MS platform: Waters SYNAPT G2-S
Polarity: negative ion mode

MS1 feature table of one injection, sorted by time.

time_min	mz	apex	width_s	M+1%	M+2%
11.47	846.716	5.1e2	40	-	-
11.47	299.149	2.8e2	33	-	-
11.47	271.064	2.5e2	93	-	-
11.47	172.942	2.2e2	60	-	-
11.53	720.777	1.1e3	60	-	-
11.53	558.799	4.7e2	32	-	-
11.53	469.899	2.7e2	145	-	-
11.53	376.945	2.3e2	32	-	-
11.53	309.152	2.2e2	69	-	-
11.61	432.849	7.4e2	76	-	-
11.61	364.862	4.8e2	16	-	-
11.61	774.790	4.1e2	84	-	-
11.61	578.782	3.3e2	51	-	-
11.61	654.791	3.2e2	89	-	-
11.61	726.725	2.9e2	40	-	-
11.61	806.782	2.5e2	64	-	-
11.61	406.846	1.9e2	40	-	-
11.61	848.737	1.8e2	33	-	-
11.66	814.778	4.2e2	64	-	-
11.66	516.805	3.9e2	144	-	-
11.66	528.894	2.8e2	71	-	-
11.66	684.740	2.1e2	28	-	-
11.74	213.015	5.3e2	136	-	-
11.74	349.912	2.3e2	60	-	-
11.74	847.729	1.6e2	40	-	-
11.80	196.024	4.0e2	84	-	-
11.80	584.790	3.9e2	28	-	-
11.80	402.909	3.8e2	61	-	-
11.80	705.809	2.7e2	84	-	-
11.80	184.864	2.1e2	32	-	-
11.80	506.784	2.1e2	45	-	-
11.80	422.825	1.9e2	28	-	-
11.80	181.976	1.7e2	56	-	-
11.80	237.035	1.7e2	53	-	-
11.80	724.874	1.6e2	40	-	-
11.80	602.771	1.3e2	43	-	-
11.88	125.930	3.7e2	56	-	-
11.88	532.784	2.3e2	32	-	-
11.88	747.787	1.6e2	20	-	-
11.88	673.867	1.4e2	32	-	-
11.94	570.834	4.3e2	93	-	-
11.94	401.920	3.9e2	25	-	-
11.94	696.778	3.6e2	56	-	-
11.94	558.805	3.5e2	15	-	-
11.94	250.965	2.9e2	68	-	-
11.94	810.770	2.3e2	36	-	-
12.00	790.760	4.3e2	53	-	-
12.00	180.924	3.7e2	76	-	-
12.00	502.848	2.8e2	48	-	-
12.00	537.889	2.5e2	36	-	-
12.00	408.853	2.3e2	40	-	-
12.00	449.220	1.7e2	20	-	-
12.00	458.781	1.4e2	56	-	-
12.08	334.921	6.5e2	53	-	-
12.08	820.722	4.2e2	64	35	-
12.08	780.741	3.3e2	60	-	-
12.08	553.871	3.2e2	28	-	-
12.08	569.838	3.1e2	76	-	-
12.08	510.794	2.7e2	49	-	-
12.08	266.932	2.7e2	71	-	-
12.08	768.707	2.1e2	53	-	-
12.08	213.038	2.0e2	113	-	-
12.08	686.738	1.6e2	41	-	-
12.13	296.873	4.0e2	76	-	-
12.13	805.625	2.8e2	76	-	-
12.13	328.813	2.5e2	45	-	-
12.21	684.741	3.3e2	61	-	-
12.21	576.773	2.8e2	16	-	-
12.21	728.722	2.4e2	61	-	-
12.21	167.033	2.3e2	40	-	-
12.21	270.878	1.9e2	25	-	-
12.21	596.884	1.9e2	71	-	-
12.27	628.793	3.0e2	35	-	-
12.27	518.822	1.9e2	28	-	-
12.27	409.316	1.7e2	36	-	-
12.27	746.703	1.5e2	32	-	-
12.35	470.900	4.4e2	28	-	-
12.35	308.918	4.1e2	40	-	-
12.35	754.727	2.9e2	56	-	-
12.35	121.030	2.9e2	60	-	-
12.35	383.188	2.5e2	68	-	-
12.35	182.951	1.8e2	33	-	-
12.41	389.162	7.7e2	28	-	-
12.41	726.721	3.2e2	61	-	-
12.41	822.714	2.9e2	93	-	-
12.41	586.808	2.8e2	48	-	-
12.41	233.155	2.7e2	113	-	-
12.41	434.858	2.6e2	45	-	-
12.41	250.145	2.3e2	56	-	-
12.41	501.865	1.9e2	28	-	-
12.41	766.766	1.7e2	36	-	-
12.41	578.787	1.5e2	45	-	-
12.41	698.776	1.5e2	28	-	-
12.47	752.720	4.4e2	16	-	-
12.47	796.709	4.1e2	65	-	-
12.47	376.950	4.1e2	35	-	-
12.47	502.842	3.7e2	88	-	-
12.47	721.775	2.0e2	28	-	-
12.54	364.872	5.1e2	60	-	-
12.54	312.837	3.8e2	68	-	-
